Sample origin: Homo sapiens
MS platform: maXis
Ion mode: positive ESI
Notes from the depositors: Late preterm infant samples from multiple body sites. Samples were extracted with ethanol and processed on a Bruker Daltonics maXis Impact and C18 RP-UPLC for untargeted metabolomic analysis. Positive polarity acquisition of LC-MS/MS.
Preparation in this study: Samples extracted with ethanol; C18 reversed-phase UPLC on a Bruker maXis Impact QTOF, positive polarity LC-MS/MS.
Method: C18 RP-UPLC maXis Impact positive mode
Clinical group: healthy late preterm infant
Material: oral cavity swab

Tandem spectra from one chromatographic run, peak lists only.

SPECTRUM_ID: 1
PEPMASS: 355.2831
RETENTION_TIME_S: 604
MZ	Abund
355.283	100
105.036	6
102.093	5
88.076	6

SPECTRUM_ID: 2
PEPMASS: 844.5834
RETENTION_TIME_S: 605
MZ	Abund
844.584	100
737.503	5
679.459	7
621.418	7
563.376	7
505.335	7
447.293	7
389.252	6
175.133	4
117.091	5

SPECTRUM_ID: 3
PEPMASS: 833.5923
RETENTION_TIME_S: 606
MZ	Abund
679.460	52
621.418	62
563.378	63
505.334	60
447.294	75
389.251	61
233.175	49
175.133	86
117.091	100
115.076	46

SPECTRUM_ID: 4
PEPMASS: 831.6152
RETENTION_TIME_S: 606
MZ	Abund
830.063	58
829.560	60
679.458	55
621.417	62
563.377	63
505.335	67
447.293	79
389.251	69
175.133	84
117.091	100

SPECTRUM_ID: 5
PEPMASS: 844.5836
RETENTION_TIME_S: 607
MZ	Abund
844.584	100
737.502	5
679.460	7
621.418	7
563.378	7
505.334	7
447.293	7
389.252	6
175.134	4
117.091	6

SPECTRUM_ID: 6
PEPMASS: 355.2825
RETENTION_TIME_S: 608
MZ	Abund
355.415	4
355.282	100
354.409	18
354.375	14

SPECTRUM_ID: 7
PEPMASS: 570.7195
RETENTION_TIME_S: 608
MZ	Abund
570.720	100
505.336	9
423.186	8
307.105	8
249.064	17
232.115	11
209.031	9
203.096	11
175.071	10
174.073	29

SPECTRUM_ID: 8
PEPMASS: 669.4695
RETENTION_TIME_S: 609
MZ	Abund
669.468	100
667.458	1
666.481	2
411.366	1
365.139	4
325.199	3
231.198	2
185.134	2
173.155	3
115.112	3

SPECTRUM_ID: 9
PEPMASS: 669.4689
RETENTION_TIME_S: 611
MZ	Abund
669.468	100
411.360	1
366.134	1
365.136	4
325.199	3
231.195	1
173.154	6
117.091	1
115.112	4
81.030	1

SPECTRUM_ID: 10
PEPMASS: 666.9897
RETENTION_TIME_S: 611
MZ	Abund
665.472	20
664.456	25
663.474	22
365.137	39
325.202	21
231.193	13
185.137	12
173.153	100
117.090	16
115.113	39

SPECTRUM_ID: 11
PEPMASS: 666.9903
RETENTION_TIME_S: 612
MZ	Abund
664.463	29
663.469	43
429.281	28
365.139	71
325.196	37
175.132	33
174.159	27
173.155	100
117.090	27
115.113	54

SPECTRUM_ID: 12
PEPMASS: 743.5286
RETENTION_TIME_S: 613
MZ	Abund
737.503	77
679.458	81
621.419	94
505.334	68
496.330	100
467.308	79
447.291	98
409.272	64
389.252	85
117.091	75

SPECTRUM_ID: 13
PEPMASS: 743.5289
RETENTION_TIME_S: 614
MZ	Abund
737.504	92
679.461	84
563.377	78
505.333	100
447.295	88
438.290	82
409.269	79
389.252	73
175.133	72
117.090	80

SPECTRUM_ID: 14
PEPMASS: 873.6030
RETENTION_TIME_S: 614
MZ	Abund
873.603	100
737.501	6
679.461	7
621.419	9
563.377	8
505.334	6
447.292	7
389.252	6
186.125	6
117.091	7

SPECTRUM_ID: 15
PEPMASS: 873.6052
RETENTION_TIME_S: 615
MZ	Abund
873.604	100
737.503	7
679.458	7
621.419	9
563.376	9
505.336	8
447.293	9
389.251	7
175.133	5
117.092	7

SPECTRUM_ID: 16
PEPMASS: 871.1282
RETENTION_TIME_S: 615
MZ	Abund
737.503	68
679.461	91
621.421	100
563.378	83
505.334	87
447.292	86
389.252	68
186.125	59
175.134	89
117.091	96

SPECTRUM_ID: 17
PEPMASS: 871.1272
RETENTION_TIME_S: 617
MZ	Abund
737.503	84
679.461	100
621.419	93
563.378	98
505.335	81
447.293	98
389.252	66
175.134	85
157.121	67
117.092	98

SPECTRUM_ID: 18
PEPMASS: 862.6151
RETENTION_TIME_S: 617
MZ	Abund
679.461	56
621.419	60
563.376	55
505.335	62
447.293	69
389.251	56
233.176	53
175.133	87
117.091	100
115.076	53

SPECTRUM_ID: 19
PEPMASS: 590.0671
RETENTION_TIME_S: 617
MZ	Abund
590.066	100
563.374	8
505.334	6
447.292	7
389.249	5
249.063	6
232.115	6
203.094	9
174.074	11
155.080	6

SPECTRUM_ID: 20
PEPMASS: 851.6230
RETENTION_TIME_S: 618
MZ	Abund
233.175	50
175.133	97
166.129	25
157.123	53
137.107	30
117.091	100
115.076	62
108.087	85
99.080	36
87.045	39

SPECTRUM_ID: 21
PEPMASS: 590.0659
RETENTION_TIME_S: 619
MZ	Abund
590.068	100
563.379	8
505.336	6
447.297	5
389.250	6
261.135	6
249.061	7
232.116	6
203.094	11
174.073	8

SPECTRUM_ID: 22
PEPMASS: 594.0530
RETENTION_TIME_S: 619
MZ	Abund
591.067	52
590.736	100
590.403	29
563.383	19
505.333	17
249.063	27
247.047	19
232.113	15
209.030	15
174.072	37

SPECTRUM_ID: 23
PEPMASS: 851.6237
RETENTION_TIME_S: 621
MZ	Abund
291.216	19
233.174	47
175.133	100
157.123	50
137.108	23
117.091	99
115.076	53
108.086	63
99.081	26
87.045	47

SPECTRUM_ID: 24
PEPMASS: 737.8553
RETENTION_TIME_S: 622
MZ	Abund
679.462	87
563.377	80
496.332	70
467.311	67
447.294	98
438.288	71
409.268	71
389.251	83
175.133	100
117.092	89

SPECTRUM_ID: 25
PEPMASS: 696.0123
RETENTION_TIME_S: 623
MZ	Abund
693.590	10
371.238	13
369.261	18
231.194	22
214.153	13
175.132	11
173.155	100
119.087	13
117.092	41
115.113	39

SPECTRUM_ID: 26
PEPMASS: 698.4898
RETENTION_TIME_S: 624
MZ	Abund
698.489	100
417.226	1
371.240	1
369.259	1
231.196	2
214.155	1
174.158	2
173.155	5
117.091	3
115.112	4

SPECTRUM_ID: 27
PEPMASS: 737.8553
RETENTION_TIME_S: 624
MZ	Abund
679.462	71
563.380	71
505.338	78
496.331	54
467.311	55
447.295	83
438.288	58
409.267	64
175.132	71
117.092	100

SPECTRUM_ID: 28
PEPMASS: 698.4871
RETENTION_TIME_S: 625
MZ	Abund
698.489	100
445.315	1
429.286	1
371.252	1
313.204	1
231.196	2
185.137	2
174.154	1
173.154	7
115.112	3

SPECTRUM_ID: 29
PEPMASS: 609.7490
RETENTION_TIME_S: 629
MZ	Abund
609.748	100
563.376	8
505.337	8
447.294	8
389.253	8
261.133	8
249.062	8
232.115	10
203.092	13
174.073	14

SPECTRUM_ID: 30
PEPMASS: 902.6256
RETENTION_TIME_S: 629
MZ	Abund
902.626	100
795.543	7
737.503	8
679.460	11
621.419	9
563.378	7
505.335	9
447.296	9
186.124	8
117.091	9

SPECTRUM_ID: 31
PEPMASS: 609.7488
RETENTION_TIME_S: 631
MZ	Abund
609.749	100
563.376	7
505.332	10
447.291	10
409.265	5
389.252	7
249.062	8
232.115	9
203.093	8
174.073	9

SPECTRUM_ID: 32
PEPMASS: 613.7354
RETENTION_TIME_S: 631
MZ	Abund
610.750	42
610.417	100
610.081	52
563.373	29
249.063	41
232.114	42
209.032	26
203.093	36
175.072	26
174.072	47

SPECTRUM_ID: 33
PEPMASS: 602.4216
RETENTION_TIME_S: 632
MZ	Abund
563.380	52
505.334	58
447.293	100
438.290	42
409.268	49
389.252	69
380.251	36
351.227	34
175.133	42
117.091	61

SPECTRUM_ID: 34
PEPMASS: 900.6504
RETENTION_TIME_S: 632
MZ	Abund
737.501	84
679.461	85
621.417	86
563.376	69
505.335	75
447.292	78
389.252	60
186.124	56
175.133	100
117.092	97

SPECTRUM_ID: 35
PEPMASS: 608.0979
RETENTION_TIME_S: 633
MZ	Abund
563.376	81
505.336	97
447.293	100
438.292	65
389.253	88
249.063	63
232.114	86
203.093	68
174.073	97
117.091	66

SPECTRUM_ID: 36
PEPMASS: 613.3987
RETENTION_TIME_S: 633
MZ	Abund
610.749	16
610.417	51
610.084	100
609.746	33
563.374	12
505.335	11
249.064	18
247.047	11
203.094	19
174.072	16

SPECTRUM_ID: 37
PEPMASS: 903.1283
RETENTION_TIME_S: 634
MZ	Abund
903.128	100
795.545	7
737.502	8
679.461	10
621.420	10
563.377	8
505.335	9
447.294	9
389.250	7
117.091	7

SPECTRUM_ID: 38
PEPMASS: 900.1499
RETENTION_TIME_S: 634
MZ	Abund
795.545	68
737.503	76
679.459	78
621.417	88
563.376	86
505.334	93
447.292	78
233.175	65
175.134	100
117.091	99

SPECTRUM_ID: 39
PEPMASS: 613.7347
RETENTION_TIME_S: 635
MZ	Abund
610.752	46
610.417	100
610.081	59
505.337	43
365.149	44
307.105	45
249.062	43
247.048	65
203.094	47
174.073	83

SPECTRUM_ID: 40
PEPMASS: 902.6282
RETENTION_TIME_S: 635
MZ	Abund
902.626	100
737.503	9
679.463	11
621.418	11
563.376	11
505.335	9
447.293	9
389.251	8
175.134	10
117.091	8

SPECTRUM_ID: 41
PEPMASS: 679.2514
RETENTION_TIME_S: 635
MZ	Abund
366.138	23
365.137	100
338.107	9
337.105	54

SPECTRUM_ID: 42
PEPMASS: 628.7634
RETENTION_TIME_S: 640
MZ	Abund
628.762	100
621.416	12
563.372	8
505.333	11
467.315	7
447.293	12
389.252	11
380.247	9
317.173	20
117.093	7

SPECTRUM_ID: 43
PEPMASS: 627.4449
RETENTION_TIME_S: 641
MZ	Abund
624.034	30
621.418	43
563.378	31
505.334	43
447.294	65
389.251	35
317.173	100
232.115	24
174.075	28
117.092	41

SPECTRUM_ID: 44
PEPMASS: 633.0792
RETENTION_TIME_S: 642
MZ	Abund
630.099	44
629.768	94
629.432	100
621.419	26
317.171	35
307.102	24
249.063	31
232.114	27
203.094	28
174.073	30

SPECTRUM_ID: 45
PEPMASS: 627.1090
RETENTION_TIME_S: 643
MZ	Abund
624.030	41
621.420	78
563.375	62
505.336	71
447.293	100
438.289	56
409.266	47
389.253	71
317.172	50
117.091	46

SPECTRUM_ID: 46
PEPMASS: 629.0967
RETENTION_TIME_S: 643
MZ	Abund
629.096	100
621.420	9
563.377	10
505.334	9
447.293	11
438.288	6
409.268	7
389.252	8
317.172	6
174.072	5

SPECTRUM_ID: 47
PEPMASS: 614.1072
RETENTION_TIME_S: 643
MZ	Abund
505.332	29
447.294	48
389.254	34
233.176	32
175.134	63
157.122	53
117.092	72
115.076	30
108.087	100
99.082	32

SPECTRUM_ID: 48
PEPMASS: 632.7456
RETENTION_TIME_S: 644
MZ	Abund
630.099	18
629.766	67
629.431	100
629.099	56
621.418	14
365.147	13
307.105	14
249.064	11
232.114	12
174.072	15

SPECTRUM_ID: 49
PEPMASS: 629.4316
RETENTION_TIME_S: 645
MZ	Abund
629.430	100
621.418	17
563.378	16
505.335	15
467.309	9
447.294	20
438.288	10
409.268	12
389.251	15
117.090	11

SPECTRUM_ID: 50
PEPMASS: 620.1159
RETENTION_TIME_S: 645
MZ	Abund
558.016	35
540.007	100
505.335	36
477.990	35
447.294	51
438.290	28
409.266	33
389.252	39
380.247	36
117.092	40

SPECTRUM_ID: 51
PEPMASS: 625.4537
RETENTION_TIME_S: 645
MZ	Abund
623.032	25
622.029	100
621.419	9
563.377	7
540.006	12
505.336	10
447.293	11
438.289	7
389.251	10
117.091	6

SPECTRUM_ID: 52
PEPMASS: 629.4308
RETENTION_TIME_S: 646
MZ	Abund
629.430	100
621.418	16
563.375	12
505.336	12
467.309	10
447.292	17
438.288	11
409.269	9
389.253	12
117.091	8

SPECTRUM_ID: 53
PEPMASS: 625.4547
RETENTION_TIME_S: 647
MZ	Abund
623.032	23
622.030	100
621.419	8
563.376	9
540.007	11
505.335	10
467.310	7
447.295	13
438.290	7
389.253	10

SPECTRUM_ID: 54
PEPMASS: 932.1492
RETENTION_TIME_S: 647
MZ	Abund
932.149	100
737.503	9
679.462	11
621.418	10
563.377	9
505.334	8
447.293	9
389.250	8
175.135	9
117.091	10

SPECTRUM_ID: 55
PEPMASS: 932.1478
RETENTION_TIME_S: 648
MZ	Abund
932.149	100
795.542	8
737.503	10
679.459	11
621.417	11
563.378	10
505.334	11
447.293	10
389.254	8
186.125	7

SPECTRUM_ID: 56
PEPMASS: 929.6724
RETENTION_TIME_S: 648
MZ	Abund
795.544	56
737.499	68
679.460	73
621.417	68
563.378	60
505.334	70
447.296	65
175.134	100
157.121	57
117.091	100

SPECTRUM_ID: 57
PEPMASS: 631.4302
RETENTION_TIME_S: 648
MZ	Abund
629.765	23
629.431	62
629.096	100
628.762	84
621.418	5
249.063	4
203.093	4
174.071	4

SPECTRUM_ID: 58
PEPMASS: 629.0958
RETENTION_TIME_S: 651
MZ	Abund
629.096	100
621.418	10
563.375	9
505.334	9
447.293	12
438.287	7
389.250	10
232.114	5
174.072	7
117.091	9

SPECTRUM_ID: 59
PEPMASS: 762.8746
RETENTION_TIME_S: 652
MZ	Abund
737.499	85
679.458	65
505.334	65
496.330	71
467.311	82
447.294	74
389.250	71
175.132	90
157.122	62
117.091	100

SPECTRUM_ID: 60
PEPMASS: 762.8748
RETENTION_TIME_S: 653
MZ	Abund
679.463	63
525.349	94
505.334	66
496.334	68
467.311	73
409.269	65
389.251	60
233.175	61
175.133	72
117.091	100
